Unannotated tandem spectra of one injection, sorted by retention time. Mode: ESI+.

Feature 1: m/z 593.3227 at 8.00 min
MAJOR (> 25 %):
593.328
MINOR (≤ 25 %):
149.060; 168.144; 171.077; 175.097; 191.105; 251.176; 256.176; 283.194; 294.210; 305.140; 307.275; 320.218; 352.280; 379.136; 407.127; 421.307; 443.204; 449.305; 459.302; 462.197; 463.140; 494.262; 537.258; 539.240; 540.305; 551.349; 591.416

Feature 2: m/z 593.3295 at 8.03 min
MAJOR (> 25 %):
538.275; 591.409; 593.325
MINOR (≤ 25 %):
93.062; 97.104; 101.066; 103.040; 149.057; 151.132; 188.133; 189.103; 198.105; 222.147; 242.176; 262.116; 263.202; 277.183; 279.211; 281.222; 302.164; 309.190; 325.159; 422.327; 437.188; 449.332; 457.343; 551.384; 557.410

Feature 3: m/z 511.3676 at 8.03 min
MAJOR (> 25 %):
95.050; 105.066; 119.088; 175.140; 189.164; 190.155; 191.144; 191.173; 201.160; 203.147; 203.176; 205.203; 263.148; 263.193; 275.204; 289.209; 321.242; 391.339; 451.305; 451.343; 454.376; 495.360; 509.294
MINOR (≤ 25 %):
134.106; 183.207; 230.192; 261.195; 509.378

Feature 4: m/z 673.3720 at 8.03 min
MAJOR (> 25 %):
117.083; 203.069; 213.119; 227.129; 323.082; 407.207; 617.309; 653.529; 670.415; 670.449; 670.505; 671.374; 671.482; 673.367
MINOR (≤ 25 %):
105.068; 125.038; 135.077; 145.098; 157.127; 227.104; 257.051; 321.218; 344.190; 388.087; 443.156; 447.295; 596.355; 654.479

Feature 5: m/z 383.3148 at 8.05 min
MAJOR (> 25 %):
383.313
MINOR (≤ 25 %):
109.098; 119.088; 135.119; 159.118; 161.117; 173.123; 210.125; 220.856; 223.112; 239.235; 255.167; 267.139; 349.333; 358.373; 364.360; 381.076; 381.187; 381.232; 381.273; 381.290

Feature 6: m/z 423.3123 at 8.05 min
MAJOR (> 25 %):
180.990; 423.311
MINOR (≤ 25 %):
107.086; 162.127; 162.983; 177.164; 210.146; 215.013; 220.977; 237.056; 239.182; 245.183; 263.090; 265.166; 278.234; 293.062; 293.120; 338.270; 365.117; 368.196; 376.320; 378.222; 403.357; 405.284; 407.322; 420.817; 421.231; 421.330

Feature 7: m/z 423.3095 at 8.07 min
MAJOR (> 25 %):
423.311
MINOR (≤ 25 %):
119.070; 125.059; 134.086; 149.094; 149.141; 162.972; 180.975; 180.995; 181.966; 189.124; 201.159; 215.187; 223.142; 226.104; 237.053; 238.054; 256.201; 268.162; 271.144; 294.133; 309.253; 338.281; 367.174; 383.307; 403.281; 405.343; 421.189

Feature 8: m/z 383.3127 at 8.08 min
MAJOR (> 25 %):
95.084; 126.137; 127.111; 135.114; 151.078; 159.115; 197.136; 230.996; 259.237; 365.295; 381.346
MINOR (≤ 25 %):
199.167; 365.348; 381.318

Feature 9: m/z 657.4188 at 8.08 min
MAJOR (> 25 %):
83.081; 115.076; 157.116; 173.112; 231.063; 251.146; 257.215; 277.072; 291.225; 305.031; 305.073; 323.079; 339.078; 339.228; 342.099; 351.099; 371.230; 383.205; 401.189; 401.229; 402.227; 435.187; 509.246; 529.356; 639.455; 654.462; 655.469; 655.505

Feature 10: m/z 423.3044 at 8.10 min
MAJOR (> 25 %):
95.048; 96.084; 97.889; 111.113; 141.125; 157.103; 161.128; 163.134; 165.129; 175.143; 180.982; 187.114; 195.099; 214.166; 237.037; 241.151; 243.185; 283.151; 294.130; 311.173; 315.151; 327.250; 366.132; 367.174; 367.351; 393.346; 421.260; 421.340

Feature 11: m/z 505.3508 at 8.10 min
MAJOR (> 25 %):
505.350
MINOR (≤ 25 %):
121.099; 199.137; 214.186; 233.158; 240.167; 242.261; 261.114; 263.112; 267.153; 331.267; 355.295; 387.258; 436.284; 437.376; 461.188; 461.330; 463.145; 463.350; 463.502; 464.349; 467.302; 481.354; 481.580; 482.369; 484.395; 486.294; 503.340

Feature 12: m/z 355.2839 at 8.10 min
MAJOR (> 25 %):
95.086; 115.072; 146.103; 147.093; 163.144; 191.144; 195.188; 222.043; 243.177; 279.216; 314.288; 326.344; 331.271; 332.283; 333.292; 353.254
MINOR (≤ 25 %):
117.076; 147.075; 243.217; 289.174; 313.302; 331.184; 332.319; 337.278; 339.280; 339.307

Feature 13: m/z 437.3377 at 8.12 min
MAJOR (> 25 %):
437.338
MINOR (≤ 25 %):
93.050; 107.086; 157.114; 173.143; 177.165; 199.139; 209.102; 213.169; 243.205; 249.270; 254.157; 256.183; 258.181; 265.196; 287.233; 297.264; 317.167; 380.236; 386.279; 392.330; 395.267; 417.361; 419.338; 421.335; 435.282; 435.357; 435.408

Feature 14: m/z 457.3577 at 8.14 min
MAJOR (> 25 %):
234.209; 243.201; 441.379; 454.347; 455.310; 455.362; 457.358
MINOR (≤ 25 %):
95.071; 113.066; 137.134; 175.144; 203.155; 233.161; 245.132; 253.154; 282.226; 285.198; 325.234; 327.301; 329.166; 412.353; 420.416; 421.346; 429.282; 438.391; 439.383; 440.283; 440.381

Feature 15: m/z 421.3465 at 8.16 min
MAJOR (> 25 %):
96.091; 97.062; 121.100; 135.120; 152.998; 153.097; 159.119; 175.140; 177.134; 177.162; 178.167; 180.957; 180.988; 191.175; 199.113; 201.159; 217.199; 237.048; 239.064; 239.109; 241.196; 241.216; 243.165; 243.200; 311.238; 313.182; 363.223; 401.249

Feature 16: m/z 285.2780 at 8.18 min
MAJOR (> 25 %):
95.064; 121.100; 125.090; 127.112; 173.988; 191.176; 215.194; 224.135

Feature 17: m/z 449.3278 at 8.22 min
MAJOR (> 25 %):
195.135; 433.354; 434.346; 447.326; 447.371
MINOR (≤ 25 %):
194.113; 239.186; 373.350; 413.295; 414.336; 415.294; 446.356; 447.281; 447.412; 447.459

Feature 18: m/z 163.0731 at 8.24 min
MAJOR (> 25 %):
105.038; 163.076

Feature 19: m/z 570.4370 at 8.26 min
MAJOR (> 25 %):
170.121; 370.263; 383.314; 426.322; 427.309
MINOR (≤ 25 %):
152.107; 167.103; 245.167; 267.250; 280.187; 283.149; 283.181; 295.193; 311.213; 342.244; 370.232; 371.263; 383.246; 384.244; 384.323; 424.329; 426.273; 429.396; 519.454; 535.432; 567.433; 568.439; 568.514

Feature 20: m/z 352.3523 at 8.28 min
MAJOR (> 25 %):
352.356
MINOR (≤ 25 %):
97.096; 127.145; 169.171; 185.161; 198.186; 199.147; 248.003; 295.293; 329.179; 331.309; 333.189; 333.301; 335.293

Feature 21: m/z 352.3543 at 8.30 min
MAJOR (> 25 %):
352.355
MINOR (≤ 25 %):
88.114; 114.091; 127.000; 170.152; 171.172; 184.170; 209.115; 213.164; 213.211; 214.171; 216.912; 220.266; 240.215; 246.042; 275.269; 278.225; 348.065; 350.249

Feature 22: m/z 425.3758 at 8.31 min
MAJOR (> 25 %):
109.099; 205.194; 217.185; 423.361; 425.370
MINOR (≤ 25 %):
95.084; 107.084; 121.100; 163.151; 175.155; 177.162; 180.991; 187.142; 189.166; 191.178; 201.169; 203.178; 218.196; 219.167; 219.214; 233.191; 257.221; 269.224; 271.244; 329.283; 385.318; 407.378; 423.237

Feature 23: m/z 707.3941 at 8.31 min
MAJOR (> 25 %):
707.398
MINOR (≤ 25 %):
87.041; 99.080; 101.065; 101.097; 115.074; 116.083; 117.087; 145.052; 157.123; 159.135; 175.129; 233.167; 291.209; 309.227; 320.731; 351.179; 365.131; 366.161; 503.187; 505.239; 505.270; 541.368; 651.340; 652.356; 705.356; 705.390; 705.459

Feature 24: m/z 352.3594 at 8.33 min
MAJOR (> 25 %):
95.082; 121.091; 135.122; 139.114; 198.194; 265.151; 307.283; 312.274; 312.310; 330.287; 331.230; 333.249; 350.249; 350.285

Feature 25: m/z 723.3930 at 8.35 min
MAJOR (> 25 %):
723.389
MINOR (≤ 25 %):
175.136; 193.086; 227.128; 244.160; 266.183; 267.119; 272.182; 289.197; 326.279; 337.103; 381.174; 413.278; 419.183; 425.079; 505.345; 527.237; 537.205; 538.391; 555.229; 611.295; 679.438; 715.397; 720.479; 720.537; 721.325; 721.410; 721.500

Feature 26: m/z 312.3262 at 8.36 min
MAJOR (> 25 %):
312.326
MINOR (≤ 25 %):
143.104; 149.059; 158.155; 234.219; 238.124; 271.228

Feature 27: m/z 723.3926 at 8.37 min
MAJOR (> 25 %):
337.104; 723.387
MINOR (≤ 25 %):
99.080; 119.090; 141.053; 147.842; 193.115; 198.116; 207.063; 235.066; 253.063; 301.121; 305.144; 337.029; 338.105; 351.108; 405.190; 413.288; 414.218; 414.266; 446.244; 468.264; 521.281; 563.346; 563.383; 667.341; 669.325; 721.386

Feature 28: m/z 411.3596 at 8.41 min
MAJOR (> 25 %):
159.120; 301.135; 395.365; 411.361
MINOR (≤ 25 %):
95.082; 135.117; 145.099; 147.117; 161.136; 163.149; 171.005; 175.119; 186.126; 187.145; 188.984; 199.159; 213.164; 217.191; 219.164; 227.162; 229.194; 233.209; 241.165; 248.246; 255.212; 257.045; 269.222; 276.272

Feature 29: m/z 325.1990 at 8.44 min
MAJOR (> 25 %):
325.196
MINOR (≤ 25 %):
97.100; 160.124; 199.159; 211.240; 215.156; 265.135; 307.194; 323.303; 323.348

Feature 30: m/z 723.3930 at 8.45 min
MAJOR (> 25 %):
723.386
MINOR (≤ 25 %):
163.116; 199.132; 253.946; 307.110; 337.102; 345.123; 375.231; 391.099; 410.186; 482.134; 494.380; 499.159; 521.267; 537.133; 537.161; 555.213; 611.235; 611.276; 612.304; 620.266; 667.277; 667.338; 668.334; 705.493; 721.406; 721.524; 721.568

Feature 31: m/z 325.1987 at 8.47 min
MAJOR (> 25 %):
325.197
MINOR (≤ 25 %):
119.067; 159.120; 217.139; 229.204; 250.176; 256.256; 263.169; 267.140; 309.252; 323.294; 323.338

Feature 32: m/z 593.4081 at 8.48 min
MAJOR (> 25 %):
297.250; 591.392; 593.404
MINOR (≤ 25 %):
124.082; 161.127; 165.113; 170.122; 183.130; 189.118; 196.133; 233.209; 233.238; 241.166; 243.199; 267.085; 310.297; 321.249; 338.105; 373.236; 383.276; 384.241; 393.350; 405.357; 407.353; 424.368; 449.295; 590.438; 591.435

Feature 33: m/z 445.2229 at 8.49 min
MAJOR (> 25 %):
97.094; 161.138; 191.110; 215.176; 216.119; 229.186; 233.058; 235.231; 241.173; 243.205; 251.281; 257.196; 258.225; 315.074; 315.104; 333.114; 343.146; 343.169; 371.151; 389.440; 408.450; 409.426; 411.344; 425.437; 441.382; 443.308; 443.339; 443.402

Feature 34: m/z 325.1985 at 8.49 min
MAJOR (> 25 %):
325.200
MINOR (≤ 25 %):
111.120; 177.160; 228.273; 247.232; 265.147; 308.190; 308.710

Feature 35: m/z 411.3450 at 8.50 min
MAJOR (> 25 %):
173.135; 411.348
MINOR (≤ 25 %):
97.106; 99.081; 111.116; 127.117; 145.089; 149.105; 156.114; 159.073; 159.113; 175.102; 177.165; 183.177; 199.154; 217.136; 233.242; 237.230; 239.240; 261.198; 267.264; 268.259; 293.156; 317.234; 327.241; 393.320; 409.302; 409.356

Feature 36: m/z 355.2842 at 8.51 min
MAJOR (> 25 %):
355.284
MINOR (≤ 25 %):
111.122; 167.185; 222.041; 256.271; 338.353

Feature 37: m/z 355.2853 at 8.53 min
MAJOR (> 25 %):
355.286
MINOR (≤ 25 %):
151.102; 187.139; 193.080; 198.078; 207.201; 209.192; 219.065; 251.180; 259.240; 312.322; 331.170; 337.353; 353.251; 353.338

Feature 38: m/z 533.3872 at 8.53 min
MAJOR (> 25 %):
111.045; 117.084; 196.096; 243.169; 245.229; 278.150; 325.196; 333.284; 481.323; 495.424; 496.423; 517.353; 531.355
MINOR (≤ 25 %):
419.262; 434.088; 449.439; 477.402; 484.448; 499.413; 529.298

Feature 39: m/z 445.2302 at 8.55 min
MAJOR (> 25 %):
90.065; 285.249; 443.325; 445.236
MINOR (≤ 25 %):
83.083; 139.130; 165.086; 177.037; 183.167; 195.117; 257.200; 269.213; 279.290; 333.104; 333.350; 334.062; 389.153; 389.188; 389.407; 399.330; 407.423; 411.372; 424.162; 425.371; 428.356; 429.325; 443.281; 443.353

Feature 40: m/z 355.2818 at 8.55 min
MAJOR (> 25 %):
355.279
MINOR (≤ 25 %):
137.147; 175.151; 223.241; 313.231; 338.368; 353.240; 353.267; 353.311

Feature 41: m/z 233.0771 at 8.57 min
MAJOR (> 25 %):
233.078
MINOR (≤ 25 %):
233.167

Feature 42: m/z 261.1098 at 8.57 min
MAJOR (> 25 %):
261.107
MINOR (≤ 25 %):
123.102; 125.159; 145.098; 209.994

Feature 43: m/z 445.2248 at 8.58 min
MAJOR (> 25 %):
235.167; 315.091; 389.172; 428.346; 443.313; 443.334; 445.230
MINOR (≤ 25 %):
77.047; 130.120; 141.094; 159.113; 179.051; 189.138; 195.120; 222.198; 252.214; 254.180; 268.268; 290.133; 291.306; 333.099; 343.174; 389.111; 407.404; 408.372; 429.359; 442.380; 443.659

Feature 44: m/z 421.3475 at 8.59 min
MAJOR (> 25 %):
109.103; 121.104; 159.102; 162.980; 165.131; 167.136; 177.118; 180.991; 183.127; 187.147; 193.201; 213.130; 213.158; 214.165; 217.157; 229.200; 253.111; 271.197; 283.152; 294.188; 315.280; 327.111; 367.190; 385.349; 403.335; 406.286; 419.263; 419.371

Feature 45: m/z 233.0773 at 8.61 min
MAJOR (> 25 %):
159.449

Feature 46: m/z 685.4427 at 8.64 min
MAJOR (> 25 %):
685.439
MINOR (≤ 25 %):
95.089; 108.086; 115.074; 117.095; 161.129; 166.117; 175.136; 176.140; 181.122; 187.099; 194.194; 215.176; 233.067; 262.182; 285.202; 309.213; 332.219; 400.253; 411.360; 412.332; 429.229; 444.276; 589.359; 682.481; 682.519; 683.492; 683.522

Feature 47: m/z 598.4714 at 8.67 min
MAJOR (> 25 %):
170.118; 398.293; 411.320; 411.338; 412.344; 426.320; 427.321
MINOR (≤ 25 %):
95.051; 95.082; 125.097; 142.126; 149.129; 171.096; 196.103; 221.280; 243.208; 244.161; 247.170; 262.210; 341.169; 355.287; 370.268; 383.316; 385.352; 399.263; 413.340; 455.366; 595.474

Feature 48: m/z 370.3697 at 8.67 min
MAJOR (> 25 %):
370.373
MINOR (≤ 25 %):
149.133; 156.805; 173.134; 194.183; 229.195; 256.167; 274.238; 310.350; 325.328; 336.344; 341.196; 352.348; 353.378; 368.347; 368.421

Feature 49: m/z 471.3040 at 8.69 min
MAJOR (> 25 %):
471.299
MINOR (≤ 25 %):
95.079; 97.082; 109.107; 113.059; 125.140; 145.102; 192.129; 195.208; 211.161; 213.144; 221.151; 233.224; 261.111; 261.218; 281.275; 319.346; 335.227; 339.232; 351.348; 431.353; 432.384; 452.407; 453.468; 469.149; 469.298; 469.367; 469.404

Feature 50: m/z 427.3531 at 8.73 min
MAJOR (> 25 %):
173.099; 355.335; 409.354; 425.343; 425.379; 425.510; 427.352
MINOR (≤ 25 %):
95.088; 121.069; 135.127; 137.047; 137.089; 149.060; 158.072; 173.137; 175.103; 177.170; 181.122; 189.165; 191.185; 217.192; 256.167; 285.248; 308.210; 365.319; 383.339; 383.385; 391.294

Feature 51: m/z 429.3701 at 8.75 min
MAJOR (> 25 %):
411.366; 429.368
MINOR (≤ 25 %):
122.092; 133.104; 156.081; 157.102; 173.131; 174.110; 175.112; 189.163; 201.127; 229.158; 239.163; 246.223; 272.216; 273.200; 287.265; 299.244; 311.314; 314.295; 320.284; 386.304; 393.358; 409.349; 413.355; 413.396; 427.354; 427.371

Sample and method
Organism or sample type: Homo sapiens
MS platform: maXis
Run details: treatment: decomposition of donor body outdoors; method: reverse phase C18, positive ESI, maXis II; material: skin swab; extract: 80% methanol; clinical group: deceased
Dataset: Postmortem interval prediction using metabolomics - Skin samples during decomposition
